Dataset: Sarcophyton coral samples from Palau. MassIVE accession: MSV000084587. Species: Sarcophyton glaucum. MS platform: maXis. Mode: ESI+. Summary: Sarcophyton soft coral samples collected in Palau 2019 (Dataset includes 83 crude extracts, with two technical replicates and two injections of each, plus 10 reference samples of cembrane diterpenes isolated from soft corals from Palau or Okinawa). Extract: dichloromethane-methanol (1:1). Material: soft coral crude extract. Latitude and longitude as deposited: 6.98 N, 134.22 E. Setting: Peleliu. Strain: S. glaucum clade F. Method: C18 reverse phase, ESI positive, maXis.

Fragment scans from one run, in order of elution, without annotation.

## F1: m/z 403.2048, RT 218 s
mz 401.2237 abund 0.257
mz 311.1531 abund 0.807
mz 297.1720 abund 0.250
mz 293.1432 abund 0.464
mz 283.1575 abund 0.618
mz 265.1452 abund 1.000
mz 255.1610 abund 0.225
mz 247.1335 abund 0.377
mz 241.1089 abund 0.231
mz 239.1648 abund 0.225
mz 239.1279 abund 0.205
mz 238.1534 abund 0.268
mz 237.1483 abund 0.973
mz 227.0907 abund 0.331
mz 223.0945 abund 0.356
mz 213.0759 abund 0.218
mz 209.1166 abund 0.311
mz 209.0778 abund 0.363
mz 207.0998 abund 0.292
mz 205.0833 abund 0.207
mz 199.0928 abund 0.217
mz 195.0982 abund 0.738
mz 189.0732 abund 0.232
mz 183.0963 abund 0.428
mz 181.0810 abund 0.447
mz 171.0967 abund 0.217
mz 169.0828 abund 0.329
mz 167.0662 abund 0.212
mz 159.0961 abund 0.213
mz 159.0616 abund 0.234
mz 157.0797 abund 0.332
mz 155.0639 abund 0.269
mz 145.0785 abund 0.440
mz 143.0635 abund 0.281
mz 131.0619 abund 0.488
mz 117.0439 abund 0.219

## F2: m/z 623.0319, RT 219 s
mz 623.0314 abund 1.000
mz 558.0158 abund 0.252
mz 541.0082 abund 0.087
mz 540.0042 abund 0.812
mz 477.9851 abund 0.298
mz 475.9904 abund 0.168
mz 457.9799 abund 0.040
mz 455.9832 abund 0.149
mz 415.9669 abund 0.124
mz 413.9708 abund 0.121
mz 393.9637 abund 0.170
mz 351.9519 abund 0.062
mz 331.9435 abund 0.083
mz 289.9311 abund 0.043

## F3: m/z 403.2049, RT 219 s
mz 403.2042 abund 0.400
mz 401.2182 abund 0.227
mz 311.1532 abund 0.485
mz 293.1429 abund 0.257
mz 283.1556 abund 0.527
mz 265.1466 abund 1.000
mz 255.1592 abund 0.252
mz 247.1342 abund 0.489
mz 241.1065 abund 0.224
mz 239.1631 abund 0.375
mz 237.1493 abund 0.961
mz 225.1121 abund 0.235
mz 223.0963 abund 0.268
mz 222.1244 abund 0.238
mz 213.0749 abund 0.346
mz 209.1169 abund 0.347
mz 197.1138 abund 0.247
mz 195.0998 abund 0.863
mz 189.0716 abund 0.252
mz 185.0778 abund 0.310
mz 183.0981 abund 0.506
mz 182.0864 abund 0.228
mz 181.0829 abund 0.662
mz 171.0611 abund 0.236
mz 169.0799 abund 0.257
mz 167.0650 abund 0.293
mz 159.0591 abund 0.244
mz 157.0811 abund 0.290
mz 155.0630 abund 0.316
mz 147.0572 abund 0.283
mz 145.0774 abund 0.359
mz 143.0642 abund 0.320
mz 131.0619 abund 0.355
mz 129.0462 abund 0.255
mz 107.0591 abund 0.278
mz 105.0433 abund 0.311

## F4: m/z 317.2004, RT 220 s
mz 223.1335 abund 0.292
mz 211.1312 abund 0.328
mz 199.1306 abund 0.360
mz 197.1154 abund 0.426
mz 185.1133 abund 0.278
mz 183.0970 abund 0.523
mz 177.0699 abund 0.555
mz 175.0913 abund 0.472
mz 173.1134 abund 0.491
mz 173.0767 abund 0.325
mz 171.0968 abund 0.598
mz 169.0791 abund 0.453
mz 163.0923 abund 0.433
mz 161.1113 abund 0.494
mz 161.0763 abund 0.812
mz 159.0946 abund 0.934
mz 157.0788 abund 0.678
mz 151.0901 abund 0.368
mz 149.0735 abund 0.398
mz 147.0948 abund 0.516
mz 147.0596 abund 0.479
mz 145.0784 abund 1.000
mz 143.0620 abund 0.716
mz 135.0571 abund 0.422
mz 133.0776 abund 0.479
mz 131.0619 abund 0.698
mz 123.0567 abund 0.357
mz 121.0769 abund 0.442
mz 119.0606 abund 0.971
mz 109.0751 abund 0.348
mz 109.0389 abund 0.283
mz 107.0598 abund 0.770
mz 105.0430 abund 0.731
mz 93.0416 abund 0.672
mz 91.0254 abund 0.384
mz 81.0399 abund 0.303

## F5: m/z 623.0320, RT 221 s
mz 623.0311 abund 1.000
mz 558.0141 abund 0.267
mz 541.0071 abund 0.105
mz 540.0041 abund 0.791
mz 477.9855 abund 0.305
mz 475.9894 abund 0.157
mz 457.9791 abund 0.063
mz 455.9818 abund 0.144
mz 415.9662 abund 0.124
mz 413.9701 abund 0.089
mz 393.9644 abund 0.190
mz 351.9509 abund 0.066
mz 331.9442 abund 0.094
mz 289.9317 abund 0.060
mz 269.9234 abund 0.038

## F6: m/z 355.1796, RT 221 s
mz 355.1790 abund 1.000
mz 353.1960 abund 0.030
mz 339.1854 abund 0.037
mz 325.1665 abund 0.145
mz 312.1470 abund 0.029
mz 311.1496 abund 0.309
mz 267.0572 abund 0.020
mz 257.1350 abund 0.051
mz 241.1055 abund 0.020
mz 230.1143 abund 0.029
mz 196.9936 abund 0.028
mz 189.1054 abund 0.020
mz 185.1185 abund 0.022
mz 183.0966 abund 0.029
mz 179.0667 abund 0.021
mz 172.0700 abund 0.025
mz 160.0674 abund 0.026
mz 159.0819 abund 0.020
mz 159.0080 abund 0.020
mz 152.0480 abund 0.027
mz 151.0520 abund 0.023
mz 147.0558 abund 0.026
mz 145.0810 abund 0.065
mz 135.0619 abund 0.021
mz 133.0782 abund 0.064
mz 122.0805 abund 0.021
mz 109.0363 abund 0.035
mz 107.0570 abund 0.026
mz 93.0414 abund 0.045

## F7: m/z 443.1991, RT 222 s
mz 443.1985 abund 1.000
mz 441.1798 abund 0.008
mz 427.2079 abund 0.007
mz 426.1962 abund 0.006
mz 425.1893 abund 0.032
mz 386.1992 abund 0.009
mz 385.1914 abund 0.063
mz 384.1797 abund 0.021
mz 383.1751 abund 0.118
mz 368.1844 abund 0.013
mz 367.1796 abund 0.043
mz 366.1710 abund 0.014
mz 365.1646 abund 0.037
mz 319.0822 abund 0.006
mz 311.1530 abund 0.006
mz 242.1961 abund 0.007
mz 229.1033 abund 0.007
mz 215.0911 abund 0.006
mz 203.0914 abund 0.007
mz 185.0780 abund 0.008

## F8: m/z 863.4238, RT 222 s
mz 445.2123 abund 0.119
mz 444.2026 abund 0.288
mz 443.1985 abund 1.000

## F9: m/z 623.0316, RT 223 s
mz 623.0319 abund 1.000
mz 558.0153 abund 0.259
mz 541.0057 abund 0.086
mz 540.0038 abund 0.857
mz 477.9857 abund 0.322
mz 475.9905 abund 0.192
mz 457.9780 abund 0.050
mz 455.9835 abund 0.162
mz 415.9663 abund 0.110
mz 413.9724 abund 0.109
mz 393.9634 abund 0.160
mz 373.9576 abund 0.039
mz 353.9479 abund 0.038
mz 351.9507 abund 0.067
mz 331.9445 abund 0.086
mz 289.9314 abund 0.043
mz 269.9238 abund 0.038

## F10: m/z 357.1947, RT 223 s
mz 357.1942 abund 1.000
mz 355.2150 abund 0.370
mz 355.1806 abund 0.681
mz 342.2358 abund 0.080
mz 339.1792 abund 0.076
mz 325.1700 abund 0.216
mz 312.1554 abund 0.153
mz 311.1503 abund 0.521
mz 263.1654 abund 0.065
mz 257.1398 abund 0.078
mz 231.1192 abund 0.066
mz 229.1034 abund 0.075
mz 223.1323 abund 0.066
mz 217.1414 abund 0.055
mz 197.1157 abund 0.060
mz 193.0818 abund 0.081
mz 189.0665 abund 0.067
mz 185.1151 abund 0.064
mz 183.0982 abund 0.060
mz 171.0978 abund 0.088
mz 169.0807 abund 0.060
mz 165.0734 abund 0.059
mz 160.0655 abund 0.066
mz 159.0934 abund 0.107
mz 157.0796 abund 0.114
mz 156.0785 abund 0.054
mz 147.0924 abund 0.087
mz 145.0775 abund 0.065
mz 143.0628 abund 0.114
mz 135.0560 abund 0.060
mz 133.0740 abund 0.052
mz 133.0409 abund 0.091
mz 131.0614 abund 0.060
mz 109.0405 abund 0.056
mz 107.0584 abund 0.070
mz 93.0414 abund 0.082

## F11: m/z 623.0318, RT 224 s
mz 623.0321 abund 1.000
mz 558.0157 abund 0.286
mz 541.0069 abund 0.094
mz 540.0037 abund 0.859
mz 478.9840 abund 0.042
mz 477.9856 abund 0.355
mz 475.9902 abund 0.198
mz 457.9785 abund 0.059
mz 455.9828 abund 0.167
mz 415.9659 abund 0.101
mz 413.9716 abund 0.128
mz 393.9640 abund 0.196
mz 373.9572 abund 0.039
mz 353.9476 abund 0.043
mz 351.9511 abund 0.061
mz 333.9403 abund 0.039
mz 331.9449 abund 0.102
mz 289.9321 abund 0.058

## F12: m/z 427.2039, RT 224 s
mz 427.2033 abund 1.000
mz 369.1875 abund 0.030
mz 368.1822 abund 0.121
mz 367.1797 abund 0.570

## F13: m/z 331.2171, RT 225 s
mz 272.1924 abund 0.232
mz 271.1924 abund 1.000
mz 253.1806 abund 0.677
mz 243.1965 abund 0.256
mz 225.1498 abund 0.177
mz 215.1249 abund 0.203
mz 211.1336 abund 0.341
mz 201.1080 abund 0.206
mz 199.1293 abund 0.249
mz 199.0930 abund 0.180
mz 197.1145 abund 0.572
mz 187.1306 abund 0.411
mz 185.1141 abund 0.409
mz 183.0965 abund 0.505
mz 177.0726 abund 0.184
mz 175.1271 abund 0.179
mz 173.1131 abund 0.261
mz 171.0968 abund 0.475
mz 169.0808 abund 0.483
mz 161.1099 abund 0.272
mz 161.0754 abund 0.221
mz 159.0956 abund 0.485
mz 157.0803 abund 0.342
mz 155.0629 abund 0.268
mz 149.0727 abund 0.192
mz 147.0946 abund 0.257
mz 145.0796 abund 0.478
mz 143.0624 abund 0.228
mz 133.0767 abund 0.551
mz 131.0622 abund 0.410
mz 121.0770 abund 0.485
mz 119.0607 abund 0.448
mz 109.0745 abund 0.238
mz 107.0585 abund 0.365
mz 105.0427 abund 0.362
mz 95.0579 abund 0.295

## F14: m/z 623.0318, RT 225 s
mz 623.0318 abund 1.000
mz 558.0153 abund 0.282
mz 541.0060 abund 0.096
mz 540.0038 abund 0.838
mz 478.9827 abund 0.050
mz 477.9865 abund 0.329
mz 475.9905 abund 0.186
mz 457.9778 abund 0.057
mz 455.9822 abund 0.153
mz 415.9652 abund 0.111
mz 413.9713 abund 0.115
mz 395.9604 abund 0.041
mz 393.9636 abund 0.193
mz 373.9587 abund 0.040
mz 353.9470 abund 0.040
mz 351.9513 abund 0.073
mz 349.9572 abund 0.036
mz 331.9451 abund 0.091
mz 290.9154 abund 0.041
mz 289.9308 abund 0.053
mz 287.9337 abund 0.040
mz 269.9244 abund 0.037

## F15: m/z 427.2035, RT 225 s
mz 427.2031 abund 1.000
mz 371.2108 abund 0.041
mz 369.1877 abund 0.018
mz 368.1834 abund 0.123
mz 367.1801 abund 0.529

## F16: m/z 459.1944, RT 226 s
mz 459.1977 abund 0.045
mz 457.2150 abund 0.420
mz 429.1738 abund 0.039
mz 428.1707 abund 0.261
mz 427.1664 abund 1.000
mz 414.1975 abund 0.032
mz 400.1722 abund 0.037
mz 399.1729 abund 0.096
mz 398.1953 abund 0.039
mz 397.1911 abund 0.126
mz 385.1529 abund 0.035
mz 384.1463 abund 0.060
mz 383.1770 abund 0.041
mz 368.1456 abund 0.073
mz 367.1429 abund 0.308
mz 355.1784 abund 0.065
mz 341.1271 abund 0.043
mz 326.1330 abund 0.034
mz 325.1314 abund 0.095
mz 297.1370 abund 0.043
mz 203.0504 abund 0.056

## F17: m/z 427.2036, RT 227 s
mz 427.2036 abund 1.000
mz 371.2107 abund 0.112
mz 369.1903 abund 0.022
mz 368.1833 abund 0.139
mz 367.1797 abund 0.562

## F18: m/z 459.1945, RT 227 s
mz 457.2133 abund 0.182
mz 441.2166 abund 0.056
mz 429.1717 abund 0.037
mz 428.1709 abund 0.325
mz 427.1668 abund 1.000
mz 399.2072 abund 0.031
mz 399.1699 abund 0.091
mz 397.1899 abund 0.089
mz 389.1867 abund 0.074
mz 385.1495 abund 0.030
mz 384.1433 abund 0.049
mz 383.1721 abund 0.057
mz 368.1444 abund 0.063
mz 367.1429 abund 0.408
mz 355.1809 abund 0.057
mz 341.1258 abund 0.049
mz 325.1317 abund 0.054
mz 323.1127 abund 0.039
mz 297.1347 abund 0.053
mz 261.0963 abund 0.057
mz 247.0820 abund 0.036
mz 203.0499 abund 0.079
mz 193.0642 abund 0.032

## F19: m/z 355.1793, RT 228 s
mz 355.1809 abund 1.000
mz 353.2013 abund 0.113
mz 353.1618 abund 0.167
mz 339.1865 abund 0.065
mz 325.1638 abund 0.057
mz 311.1518 abund 0.073
mz 270.8985 abund 0.061
mz 262.9038 abund 0.052
mz 220.1220 abund 0.054
mz 189.1096 abund 0.053
mz 187.0875 abund 0.061
mz 161.0776 abund 0.112
mz 151.0529 abund 0.058
mz 147.0930 abund 0.071
mz 131.0640 abund 0.065
mz 105.0434 abund 0.087

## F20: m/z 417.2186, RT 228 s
mz 417.2186 abund 1.000
mz 415.2059 abund 0.026
mz 359.2023 abund 0.008
mz 358.1966 abund 0.051
mz 357.1949 abund 0.237
mz 355.1778 abund 0.010
mz 239.1640 abund 0.007

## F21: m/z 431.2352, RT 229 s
mz 431.2346 abund 1.000
mz 429.2183 abund 0.131
mz 428.2049 abund 0.089
mz 373.2179 abund 0.049
mz 373.1216 abund 0.050
mz 372.2154 abund 0.134
mz 371.2100 abund 0.541
mz 370.1977 abund 0.042
mz 369.1872 abund 0.076
mz 368.1885 abund 0.050
mz 363.1834 abund 0.027
mz 360.1887 abund 0.027
mz 355.1508 abund 0.026
mz 353.1950 abund 0.049
mz 334.6842 abund 0.027
mz 327.1486 abund 0.043
mz 279.1002 abund 0.027
mz 222.1250 abund 0.027
mz 219.0450 abund 0.025
mz 185.1176 abund 0.032
mz 183.0984 abund 0.030
mz 169.0790 abund 0.044
mz 168.9996 abund 0.030
mz 157.0791 abund 0.053
mz 151.0535 abund 0.057
mz 147.0954 abund 0.054

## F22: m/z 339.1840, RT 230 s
mz 339.1852 abund 1.000
mz 337.1629 abund 0.083
mz 283.0929 abund 0.077
mz 245.1347 abund 0.064
mz 215.0450 abund 0.067
mz 207.1048 abund 0.053
mz 201.0268 abund 0.053
mz 197.1139 abund 0.073
mz 196.1168 abund 0.053
mz 191.0861 abund 0.078
mz 170.0895 abund 0.063
mz 159.0951 abund 0.086
mz 154.0406 abund 0.056
mz 147.0928 abund 0.097
mz 144.9719 abund 0.072
mz 144.0675 abund 0.078
mz 143.0652 abund 0.086
mz 138.0469 abund 0.057
mz 135.0558 abund 0.071
mz 131.0613 abund 0.068
mz 125.0704 abund 0.057
mz 119.0607 abund 0.127
mz 115.0297 abund 0.053
mz 109.0744 abund 0.075
mz 107.0595 abund 0.090
mz 105.0452 abund 0.130
mz 95.0217 abund 0.056

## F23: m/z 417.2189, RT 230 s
mz 417.2186 abund 1.000
mz 415.2028 abund 0.033
mz 373.1740 abund 0.009
mz 359.2021 abund 0.014
mz 358.1982 abund 0.058
mz 357.1954 abund 0.288
mz 355.1760 abund 0.024
mz 343.1795 abund 0.012
mz 339.1763 abund 0.009
mz 311.1521 abund 0.013
mz 295.1566 abund 0.010
mz 239.1618 abund 0.009
mz 189.0716 abund 0.014
mz 183.0996 abund 0.009
mz 183.0166 abund 0.010
mz 175.0904 abund 0.012
mz 169.0799 abund 0.010
mz 151.0552 abund 0.011
mz 145.0802 abund 0.010
mz 131.0612 abund 0.014
mz 121.0790 abund 0.011
mz 119.0603 abund 0.015

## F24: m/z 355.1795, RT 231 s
mz 355.1781 abund 1.000
mz 353.1682 abund 0.071
mz 339.1856 abund 0.039
mz 338.1897 abund 0.038
mz 313.1756 abund 0.025
mz 311.1474 abund 0.062
mz 289.0773 abund 0.026
mz 286.1400 abund 0.029
mz 283.1618 abund 0.036
mz 243.0329 abund 0.045
mz 227.0977 abund 0.030
mz 224.1025 abund 0.028
mz 199.0965 abund 0.043
mz 193.0821 abund 0.028
mz 187.0926 abund 0.032
mz 173.1129 abund 0.060
mz 171.0978 abund 0.024
mz 164.0900 abund 0.027
mz 163.0931 abund 0.024
mz 161.0749 abund 0.028
mz 154.0546 abund 0.025
mz 147.0938 abund 0.030
mz 145.0793 abund 0.053
mz 143.0591 abund 0.025
mz 141.0480 abund 0.031
mz 121.0385 abund 0.028
mz 111.0538 abund 0.024
mz 109.0802 abund 0.031
mz 105.0450 abund 0.043
mz 95.0560 abund 0.029
mz 93.0410 abund 0.037

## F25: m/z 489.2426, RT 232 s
mz 489.2418 abund 1.000
mz 430.2247 abund 0.169
mz 429.2188 abund 0.655
mz 370.1977 abund 0.077
mz 369.1962 abund 0.292

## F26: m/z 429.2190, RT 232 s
mz 429.2183 abund 1.000
mz 427.2030 abund 0.430
mz 388.2225 abund 0.016
mz 387.2053 abund 0.042
mz 372.2092 abund 0.023
mz 371.2122 abund 0.170
mz 369.1944 abund 0.051
mz 368.1868 abund 0.066
mz 367.1779 abund 0.223
mz 353.2052 abund 0.014
mz 353.1517 abund 0.022
mz 295.0814 abund 0.014
mz 288.1972 abund 0.015
mz 227.1651 abund 0.015
mz 227.1291 abund 0.025
mz 226.1228 abund 0.014
mz 217.1118 abund 0.026
mz 215.0975 abund 0.014
mz 213.1179 abund 0.019
mz 211.0923 abund 0.015
mz 203.1234 abund 0.014
mz 199.1280 abund 0.014
mz 197.1163 abund 0.020
mz 195.1001 abund 0.017
mz 191.0927 abund 0.018
mz 189.0741 abund 0.014
mz 187.0966 abund 0.016
mz 177.0704 abund 0.015
mz 171.0963 abund 0.017
mz 159.0952 abund 0.020
mz 151.0878 abund 0.022
mz 151.0537 abund 0.052
mz 147.0594 abund 0.016
mz 133.0773 abund 0.026
mz 109.0758 abund 0.017
mz 107.0588 abund 0.025

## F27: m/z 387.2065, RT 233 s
mz 387.2070 abund 1.000
mz 385.1914 abund 0.083
mz 372.1825 abund 0.044
mz 371.2105 abund 0.018
mz 359.1790 abund 0.031
mz 357.1888 abund 0.017
mz 341.1702 abund 0.017
mz 327.1830 abund 0.017
mz 325.2025 abund 0.024
mz 286.1741 abund 0.066
mz 285.1701 abund 0.472
mz 240.8937 abund 0.024
mz 195.0538 abund 0.015
mz 161.0748 abund 0.025
mz 159.0936 abund 0.014
mz 145.0797 abund 0.024
mz 143.0590 abund 0.018
mz 131.0620 abund 0.023
mz 129.0457 abund 0.014
mz 126.0007 abund 0.018
mz 124.9968 abund 0.177
mz 119.0601 abund 0.027

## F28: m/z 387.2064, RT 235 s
mz 387.2059 abund 1.000
mz 385.1936 abund 0.143
mz 361.1671 abund 0.028
mz 359.1803 abund 0.032
mz 355.1807 abund 0.020
mz 343.1652 abund 0.019
mz 341.1718 abund 0.036
mz 327.1784 abund 0.083
mz 325.2009 abund 0.029
mz 287.1739 abund 0.027
mz 286.1746 abund 0.086
mz 285.1708 abund 0.553
mz 256.0572 abund 0.029
mz 254.9158 abund 0.020
mz 253.1792 abund 0.021
mz 215.1254 abund 0.026
mz 203.0863 abund 0.034
mz 201.0738 abund 0.020
mz 195.1007 abund 0.020
mz 193.0399 abund 0.023
mz 183.0981 abund 0.042
mz 183.0165 abund 0.027
mz 173.0775 abund 0.023
mz 169.0793 abund 0.030
mz 161.0377 abund 0.030
mz 159.0989 abund 0.024
mz 152.0950 abund 0.023
mz 151.0565 abund 0.041
mz 148.0941 abund 0.029
mz 145.0781 abund 0.020
mz 124.9967 abund 0.120
mz 121.0764 abund 0.019
mz 119.0596 abund 0.041
mz 110.9507 abund 0.024
mz 105.0411 abund 0.023
mz 100.0831 abund 0.024

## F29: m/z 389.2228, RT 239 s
mz 389.2228 abund 1.000
mz 387.2068 abund 0.206
mz 313.1709 abund 0.044
mz 295.1569 abund 0.063
mz 285.1706 abund 0.134
mz 267.1611 abund 0.069
mz 257.1779 abund 0.041
mz 243.1232 abund 0.044
mz 239.1642 abund 0.104
mz 229.1056 abund 0.034
mz 225.1127 abund 0.050
mz 215.0891 abund 0.044
mz 211.0930 abund 0.039
mz 207.0985 abund 0.049
mz 197.1158 abund 0.067
mz 187.0935 abund 0.035
mz 185.1128 abund 0.065
mz 183.0987 abund 0.092
mz 175.0909 abund 0.033
mz 171.0972 abund 0.072
mz 169.0809 abund 0.094
mz 163.0888 abund 0.048
mz 161.0762 abund 0.036
mz 159.0959 abund 0.042
mz 159.0603 abund 0.057
mz 157.0793 abund 0.052
mz 155.0645 abund 0.059
mz 149.0726 abund 0.063
mz 145.0793 abund 0.051
mz 143.0624 abund 0.086
mz 135.0577 abund 0.050
mz 133.0774 abund 0.053
mz 131.0617 abund 0.057
mz 129.0455 abund 0.033
mz 119.0607 abund 0.058
mz 107.0587 abund 0.048

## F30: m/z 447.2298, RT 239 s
mz 447.2320 abund 0.320
mz 445.2137 abund 1.000
mz 444.2003 abund 0.277
mz 427.2066 abund 0.045
mz 420.1685 abund 0.038
mz 419.1682 abund 0.117
mz 409.1813 abund 0.038
mz 402.1546 abund 0.034
mz 391.1556 abund 0.039
mz 389.2199 abund 0.171
mz 388.2062 abund 0.054
mz 387.2059 abund 0.246
mz 386.2587 abund 0.069
mz 386.1975 abund 0.101
mz 385.1902 abund 0.484
mz 384.1788 abund 0.161
mz 383.1770 abund 0.054
mz 375.1777 abund 0.041
mz 373.1578 abund 0.035
mz 371.2138 abund 0.076
mz 367.1810 abund 0.121
mz 361.1878 abund 0.095
mz 361.1584 abund 0.065
mz 359.1825 abund 0.038
mz 357.1545 abund 0.046
mz 343.1492 abund 0.060
mz 325.1335 abund 0.060
mz 305.1255 abund 0.035
mz 279.1076 abund 0.034
mz 271.0818 abund 0.050
mz 234.1318 abund 0.038
mz 219.0835 abund 0.047
mz 214.9027 abund 0.036
mz 203.0854 abund 0.055
mz 170.0975 abund 0.040
mz 165.0698 abund 0.046
